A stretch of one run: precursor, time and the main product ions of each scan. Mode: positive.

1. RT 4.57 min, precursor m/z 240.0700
strong (>30%): 105.0344
medium (5-30%): 77.0386 181.0692 198.0679 226.0592 226.0697

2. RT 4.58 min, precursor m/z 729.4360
strong (>30%): 317.1804 395.2683 413.2764 427.2998 498.3723 508.3539 526.3578 526.3760 654.4180
medium (5-30%): 156.0760 204.0976 242.1514 282.1847 300.1926 385.2874 396.2655 414.2927 420.1971 430.2633 517.3004 523.3347 527.3538 636.4121 654.4385 655.4144 655.4401 712.3340 712.4455

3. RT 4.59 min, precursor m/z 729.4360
strong (>30%): 395.2671 413.2738 526.3593 654.4197
medium (5-30%): 156.0801 204.1072 242.1515 296.1976 300.1922 317.1809 317.1931 326.2511 396.2666 413.2977 414.2793 427.2873 428.3077 498.3641 508.3521 509.3755 523.3292 524.3210 527.3588 527.3817 636.3999 655.4102 655.4308 712.3026

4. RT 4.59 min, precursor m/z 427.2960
strong (>30%): 210.1505 266.2116 283.2349
medium (5-30%): 100.1099 100.1168 115.0993 120.0791 121.1008 138.1310 139.0925 146.0592 166.1239 166.1333 167.1272 182.1524 184.1350 209.1652 211.1505 211.1600 227.1802 228.1587 249.1806 265.2319 300.2690 328.0927 392.2798 392.3008 410.2953

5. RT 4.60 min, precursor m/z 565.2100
strong (>30%): 110.0605 138.0561 247.1066 283.1087
medium (5-30%): 120.0836 146.0574 146.0680 156.0762 182.0854 200.0742 219.1084 219.1179 236.1068 237.1271 247.1199 257.1288 263.1111 265.0892 270.1213 282.1117 282.1252 283.1329 283.1424 284.1187 371.1630 383.1704 384.1534 547.2891

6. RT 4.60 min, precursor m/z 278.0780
strong (>30%): 201.0481
medium (5-30%): 121.0252 121.0313 122.0342 172.0829 190.0954
weak (<5%): 136.0822 174.1038

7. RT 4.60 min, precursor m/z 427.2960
strong (>30%): 166.1255 210.1498 228.1618 265.2324 266.2129 283.2434 300.2677 392.2882
medium (5-30%): 100.0815 100.1111 101.1192 114.0934 118.0653 120.0817 128.0714 138.1281 146.0585 203.0819 209.1669 211.1620 227.1717 227.1836 247.1107 266.2229 267.2164 314.1888 393.2914 410.3002

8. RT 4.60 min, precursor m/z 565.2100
strong (>30%): 110.0607 138.0555 146.0615 247.1073 283.1119 384.1593
medium (5-30%): 120.0827 182.0814 219.1109 229.0990 247.1828 257.1225 258.1251 263.0991 263.1125 264.0989 265.1188 282.1082 282.1221 283.1394 284.1184 371.1537 371.1664 383.1656 547.2836 547.3072 548.3086 565.2094

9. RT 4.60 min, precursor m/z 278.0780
strong (>30%): 201.0461
medium (5-30%): 121.0290 122.0319 172.0865 188.1001 190.0913 201.0549
weak (<5%): 189.0896 219.1603

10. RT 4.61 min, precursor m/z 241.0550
strong (>30%): 198.0681 226.0640
medium (5-30%): 181.0668 197.0597 209.0614 227.0672
weak (<5%): 170.0730

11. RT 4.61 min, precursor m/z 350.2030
strong (>30%): 83.0471 93.0700 100.0466 107.0579 119.0507 131.0861 148.1263 149.0245 153.0591 163.1143 190.1280 194.1186 205.1237 218.1217 226.1465 234.0995 246.1172 247.1550 248.1757 254.1405 259.0302 268.1881 304.1025 309.1365 309.1674 332.2326 333.0963 333.1794

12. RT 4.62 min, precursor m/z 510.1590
strong (>30%): 256.1088 257.1135 292.0934
medium (5-30%): 135.0802 135.0876 136.0827 241.0839 241.0948 242.0906 243.0912 243.1014 258.1155 259.0684 259.1180 259.1263 260.0671 261.0645 289.0890 290.0931 291.0826 291.0967 293.0934 363.1017 363.1180 364.1038 364.1208 381.1331 493.1538

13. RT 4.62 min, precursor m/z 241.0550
strong (>30%): 198.0691 226.0630
medium (5-30%): 181.0671 199.0731 227.0665
weak (<5%): 153.0704 170.0719 197.0594 209.0627

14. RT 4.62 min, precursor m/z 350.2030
strong (>30%): 119.0935 120.0892 128.0655 133.1035 133.1126 134.0527 136.1217 163.0806 178.1649 196.1492 205.1270 206.1165 209.1654 215.1086 221.1221 227.0942 231.1408 237.1232 258.1918 273.1325 290.2214 291.1327 292.1310 293.1365 304.1042 309.1215 332.1852 333.1724

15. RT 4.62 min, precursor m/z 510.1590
strong (>30%): 256.1117 257.1131 258.1172 292.0926 364.1142
medium (5-30%): 130.0497 135.0826 136.0839 241.0874 242.0907 242.1004 258.0623 258.0759 259.0627 259.1188 260.0644 260.0769 290.0941 291.0856 291.1092 362.1162 363.1130 363.1341 381.1378 467.1873
weak (<5%): 198.0440 381.1681 493.1625

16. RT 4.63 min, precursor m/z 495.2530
strong (>30%): 102.0535 120.0655 125.0636 127.0803 130.0710 136.0765 157.0653 219.1105 242.1320 251.1913 257.0967 263.1516 265.1096 306.1199 333.0893 338.1210 346.0930 355.1885 378.2126 436.2460 459.2996 478.2170 478.2527 487.1893
medium (5-30%): 175.1546 224.9707 225.1349 261.1308

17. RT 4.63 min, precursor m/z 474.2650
strong (>30%): 87.0460 89.0597 219.0809
medium (5-30%): 97.1037 99.0787 100.1164 112.1145 121.0898 131.0747 133.0833 146.0636 147.0636 147.1193 148.0702 165.0827 188.1091 224.1722 234.1201 265.1648 313.1307 369.1632 415.2467 452.0695 456.1881 456.2612 456.2908 457.1770 462.2762

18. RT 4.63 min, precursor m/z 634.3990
strong (>30%): 120.0798 133.0841 221.0924
medium (5-30%): 89.0594 120.0883 146.0621 177.1134 222.0978 367.2095 378.1314 453.1715 470.0942 515.2704 528.1949 556.7217 557.3148 562.3992 599.2349 614.0635 618.2872

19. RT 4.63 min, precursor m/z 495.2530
strong (>30%): 110.0714 120.0828 146.0661 167.0535 218.1650 220.0903 266.1790 310.1065 332.0912 333.0868 334.0812 406.8602 410.1730
medium (5-30%): 72.0484 178.0340 236.1093 263.0659 270.1451 280.1636 281.0750 282.1140 310.1169 322.1020 331.0820 347.1322 368.0733 395.2370 437.2411

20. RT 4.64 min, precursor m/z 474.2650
strong (>30%): 87.0463 133.0863
medium (5-30%): 89.0568 107.0562 114.0674 118.0634 126.0736 144.0997 146.0626 146.0693 149.1394 191.1075 194.1300 211.1485 214.0490 222.1915 270.1343 276.1779 288.7261 314.0831 317.0872 336.2303 357.1938 358.0720 413.1913 429.2498 456.1594 457.3071

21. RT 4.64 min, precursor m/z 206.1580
strong (>30%): 124.1128
medium (5-30%): 91.0532 107.0857 125.1205 149.0220
weak (<5%): 105.0742

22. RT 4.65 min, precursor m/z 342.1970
strong (>30%): 156.1025
medium (5-30%): 74.0241 123.1151 157.1060 171.1000 196.1332 201.0650 278.2150
weak (<5%): 83.0869 125.1041 157.1162 196.1458 214.1414

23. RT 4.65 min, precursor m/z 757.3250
strong (>30%): 757.3321
medium (5-30%): 156.0760
weak (<5%): 110.0756 138.0985 293.1446 311.1380 428.1733 429.1869 430.1656 430.1854 439.2054 447.2009 559.3528 575.2440 592.2603 602.2569 603.2894 604.3177 712.2936 713.3458 721.3944 739.3250 740.3244 741.3051 741.3335

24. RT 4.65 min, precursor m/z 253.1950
strong (>30%): 112.1085 112.1144 142.1288
medium (5-30%): 83.0836 91.0606 101.0589 105.0758 109.0908 113.1211 119.0892 136.0788 142.1200 142.9129 147.1232 154.1308 155.0964 165.1121 170.9990 176.1087 189.1471 190.0960 191.1577 193.0908 197.0593 217.1315 222.0748 223.1242 226.1336

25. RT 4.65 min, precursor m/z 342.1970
strong (>30%): 156.1027
medium (5-30%): 74.0229 169.1200 196.1326 196.1423 214.1465 278.2133 296.2195
weak (<5%): 74.0285

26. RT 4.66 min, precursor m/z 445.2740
strong (>30%): 86.0969 173.1301 201.1226 245.1880
medium (5-30%): 120.0854 132.1053 146.0555 155.1186 174.1344 183.1142 202.1242 246.1892 268.2025 296.2001
weak (<5%): 87.0997 118.0825 120.0773 269.1855

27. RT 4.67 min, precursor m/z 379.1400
strong (>30%): 110.0738 138.0868 138.0966
medium (5-30%): 98.0772 110.1017 114.0912 118.0667 127.1285 141.1269 146.0573 146.0641 156.0751 163.1142 181.0436 183.0097 191.1351 207.0665 219.1513 245.1269 279.1244 292.1587 303.1324 319.1444 319.1995 328.1671 361.2012 362.1895 362.2144

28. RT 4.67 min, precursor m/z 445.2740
strong (>30%): 86.0978 120.0833 173.1291 201.1229 245.1853
medium (5-30%): 87.1008 103.0581 118.0873 128.1053 132.1066 146.0609 155.1155 174.1320 179.0481 183.1148 268.2003 296.1940 326.0407
weak (<5%): 114.0930 208.0709 359.1685 427.2508

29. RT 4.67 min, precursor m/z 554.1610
strong (>30%): 245.0961
medium (5-30%): 246.1004 279.0752 407.1328 479.1530

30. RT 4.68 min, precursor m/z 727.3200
strong (>30%): 683.3392 684.3444
medium (5-30%): 411.2240 655.3450 665.3319 666.3344 727.3299
weak (<5%): 129.1035

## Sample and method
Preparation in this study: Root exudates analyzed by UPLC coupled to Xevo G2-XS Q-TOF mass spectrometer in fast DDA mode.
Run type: pooled QC
Data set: CoverCrop RootExudates LCMS/MS DDA
Accession: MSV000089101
